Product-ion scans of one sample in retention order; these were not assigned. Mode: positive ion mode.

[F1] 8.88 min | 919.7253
(109.095 232); (163.149 262); (265.247 235); (317.192 320); (319.217 406); (453.949 232); (635.476 232); (637.470 222)
(639.484 351); (661.423 256); (675.434 256); (677.942 245); (789.952 269); (789.994 631); (915.651 303); (916.715 624)
(917.602 682); (917.724 842); (919.730 999)

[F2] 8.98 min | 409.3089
(107.087 49); (119.086 60); (123.115 50); (131.086 83); (133.091 60); (147.084 94); (147.141 73); (149.083 73)
(160.082 52); (161.095 84); (167.072 54); (175.069 88); (189.089 121); (203.107 88); (209.131 71); (211.142 81)
(225.130 70); (243.120 61); (269.163 108); (283.171 68); (284.181 68); (285.182 200); (312.183 72); (321.229 86)
(339.229 150); (340.237 67); (391.310 82); (409.306 999)

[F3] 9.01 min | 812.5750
(135.107 44); (150.127 999); (151.132 190); (529.320 40); (529.378 46); (661.427 172); (662.400 61)

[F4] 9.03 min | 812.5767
(150.127 999); (151.127 184); (661.420 207); (662.368 152); (662.419 151); (809.584 63); (810.603 84)

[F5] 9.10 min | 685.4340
(506.269 18); (639.385 32); (685.435 999)

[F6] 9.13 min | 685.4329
(125.104 22); (490.300 54); (576.344 20); (603.335 44); (639.392 27); (640.412 19); (683.360 43); (683.407 20)
(685.434 999)

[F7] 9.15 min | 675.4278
(150.056 26); (222.109 28); (223.107 22); (236.121 29); (277.147 23); (278.146 23); (335.199 26); (349.203 46)
(350.206 24); (377.200 66); (449.258 28); (476.270 59); (477.237 28); (477.285 32); (490.288 56); (491.293 44)
(492.241 24); (492.286 37); (516.349 24); (548.334 36); (562.347 24); (589.359 48); (590.326 28); (603.366 197)
(604.365 37); (605.366 25); (647.399 22); (675.432 999)

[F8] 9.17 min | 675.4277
(150.053 50); (154.089 19); (222.106 27); (263.144 31); (277.148 36); (349.210 55); (350.216 20); (367.228 19)
(377.205 71); (407.229 25); (464.286 22); (476.271 96); (477.235 23); (490.290 94); (491.285 22); (548.314 56)
(557.375 24); (562.339 56); (563.340 23); (589.361 63); (590.316 48); (590.359 44); (603.371 175); (604.362 78)
(605.369 25); (647.438 24); (672.404 23); (675.422 999)

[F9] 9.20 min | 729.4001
(349.192 58); (353.204 54); (389.202 148); (390.200 56); (391.213 59); (488.273 79); (589.347 104); (590.304 90)
(590.359 65); (591.378 53); (611.309 99); (661.412 531); (662.365 61); (662.411 74); (663.399 101); (664.437 66)
(675.410 53); (683.359 480); (684.387 197); (685.441 999); (686.438 723); (687.435 246); (687.551 74); (688.460 59)
(727.462 70)

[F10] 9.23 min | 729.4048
(389.160 101); (389.203 230); (488.261 127); (489.261 47); (521.328 70); (589.286 59); (589.326 69); (589.356 77)
(611.299 67); (611.354 93); (627.333 67); (661.418 388); (662.389 153); (663.411 64); (675.453 48); (683.392 422)
(684.316 70); (684.382 140); (685.431 903); (686.429 999); (687.372 131); (687.435 273); (688.406 54); (703.460 54)
(704.454 60); (727.413 62); (727.564 49)

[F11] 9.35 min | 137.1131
(105.063 92); (106.073 91); (120.081 310); (121.085 999); (122.090 184); (134.096 226); (135.107 256); (137.110 235)

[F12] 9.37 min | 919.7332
(261.125 205); (317.195 257); (319.183 139); (616.499 173); (617.529 150); (635.464 304); (636.459 199); (637.467 178)
(638.431 143); (639.441 201); (661.373 148); (790.007 473); (916.688 210); (917.568 156); (917.662 603); (917.725 409)
(919.737 999)

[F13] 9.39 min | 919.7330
(261.114 249); (261.212 340); (303.909 220); (317.207 359); (319.196 265); (320.227 407); (321.234 297); (565.965 333)
(604.531 220); (635.470 210); (637.458 268); (639.472 281); (641.508 307); (677.947 226); (789.919 307); (915.604 294)
(915.705 608); (916.662 450); (916.741 304); (917.699 999)

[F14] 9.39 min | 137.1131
(106.064 644); (107.060 157); (108.074 200); (118.066 277); (120.078 718); (121.090 999); (122.085 262); (134.088 181)
(135.104 451); (137.109 980)

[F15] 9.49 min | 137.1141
(106.066 308); (107.063 93); (120.082 176); (121.088 999); (122.092 284); (134.095 263); (135.102 337); (137.111 291)

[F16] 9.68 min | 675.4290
(154.079 47); (222.112 71); (277.141 37); (349.210 46); (377.184 61); (377.216 75); (449.251 75); (450.278 39)
(476.279 252); (477.271 35); (490.283 109); (492.263 31); (506.298 34); (548.326 64); (549.341 36); (557.383 34)
(562.336 49); (589.344 104); (589.356 91); (590.324 44); (590.365 48); (591.364 45); (603.368 212); (604.352 55)
(604.366 65); (605.331 68); (647.367 58); (675.430 999)

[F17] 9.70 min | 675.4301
(150.121 69); (222.106 47); (331.204 65); (336.219 33); (349.170 47); (349.210 62); (377.190 75); (449.243 96)
(476.280 217); (477.241 39); (477.275 58); (490.276 97); (490.296 93); (491.289 40); (492.254 71); (520.344 66)
(548.329 47); (558.386 46); (562.332 90); (563.355 49); (589.336 107); (589.370 93); (590.374 46); (603.377 231)
(604.380 64); (605.341 39); (619.375 64); (675.427 999)

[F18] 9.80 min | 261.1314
(261.129 999); (261.469 48)

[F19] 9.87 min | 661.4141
(150.048 41); (154.072 44); (222.103 49); (277.126 41); (277.154 59); (335.203 120); (377.180 57); (377.222 74)
(430.276 77); (462.254 182); (463.262 69); (476.225 111); (476.283 155); (477.243 72); (477.284 42); (536.322 49)
(548.321 74); (549.358 55); (589.362 301); (590.341 78); (605.331 98); (661.414 999)

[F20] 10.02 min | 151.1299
(94.069 17); (106.066 29); (107.071 43); (110.009 89); (111.010 15); (117.059 18); (120.081 172); (121.087 36)
(122.057 16); (127.981 21); (128.022 47); (132.009 14); (132.082 15); (134.095 440); (134.937 23); (135.105 999)
(136.108 98); (137.096 26); (148.119 25); (151.131 199)

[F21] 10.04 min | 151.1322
(93.068 25); (103.058 43); (104.050 21); (105.061 23); (107.077 27); (110.010 107); (111.011 45); (112.001 49)
(118.066 36); (119.067 35); (120.078 125); (122.060 28); (122.098 55); (128.021 87); (134.097 382); (135.104 999)
(136.107 146); (151.132 184)

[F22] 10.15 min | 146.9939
(90.990 33); (91.061 28); (97.961 24); (100.930 21); (103.008 22); (103.956 122); (104.953 32); (105.955 99)
(106.005 21); (106.065 31); (109.015 31); (110.970 39); (112.983 27); (116.008 21); (116.912 27); (120.079 143)
(121.966 128); (122.097 62); (123.966 84); (124.015 44); (131.961 76); (133.958 46); (134.095 229); (134.906 38)
(134.924 33); (134.943 31); (135.106 999); (136.108 34)

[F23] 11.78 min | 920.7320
(321.936 351); (677.911 538); (677.990 356); (789.924 297); (789.970 999); (917.677 461)

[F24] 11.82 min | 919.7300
(565.950 999); (601.506 446); (677.978 942); (789.995 808); (917.693 858); (919.722 517)

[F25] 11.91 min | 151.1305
(91.057 15); (93.074 10); (106.066 20); (107.077 15); (120.082 103); (121.084 25); (122.097 29); (134.097 288)
(135.105 999); (136.109 167); (139.066 11); (149.027 17); (149.122 14); (151.130 181)

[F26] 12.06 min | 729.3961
(271.139 84); (371.151 69); (388.202 225); (389.199 417); (390.172 110); (390.200 129); (435.246 66); (449.242 75)
(462.257 71); (470.260 70); (488.247 100); (520.311 75); (520.343 152); (548.302 84); (589.312 122); (589.357 263)
(590.346 89); (611.312 80); (611.342 92); (661.412 999); (662.398 349); (663.438 131); (670.820 72); (675.427 90)
(683.396 725); (684.324 91); (684.390 487); (685.399 184)

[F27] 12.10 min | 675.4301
(222.107 40); (236.121 23); (277.149 40); (349.197 33); (367.222 23); (377.206 65); (378.195 24); (444.290 21)
(449.262 50); (476.275 126); (477.278 37); (490.290 119); (491.304 36); (492.272 38); (492.311 26); (548.327 39)
(549.332 20); (557.367 27); (562.345 90); (563.328 20); (563.370 27); (589.358 43); (590.364 18); (603.376 280)
(604.364 86); (605.384 30); (647.392 19); (675.433 999)

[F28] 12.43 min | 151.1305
(105.963 73); (110.008 106); (120.081 137); (123.963 64); (128.014 68); (134.098 609); (135.103 999); (136.106 344)
(139.019 61); (151.129 251)

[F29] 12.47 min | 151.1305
(94.056 77); (107.071 88); (110.012 89); (119.072 49); (120.083 91); (122.092 49); (134.097 625); (135.104 999)
(136.108 153); (151.131 172)

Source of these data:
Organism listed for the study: Fungi
Instrument: maXis
Study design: A collection of fungal isolates from varied environments profiled by LC-MS on a maXis instrument for the GNPS platform.
Run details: method: maXis
Data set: Fungi Collection
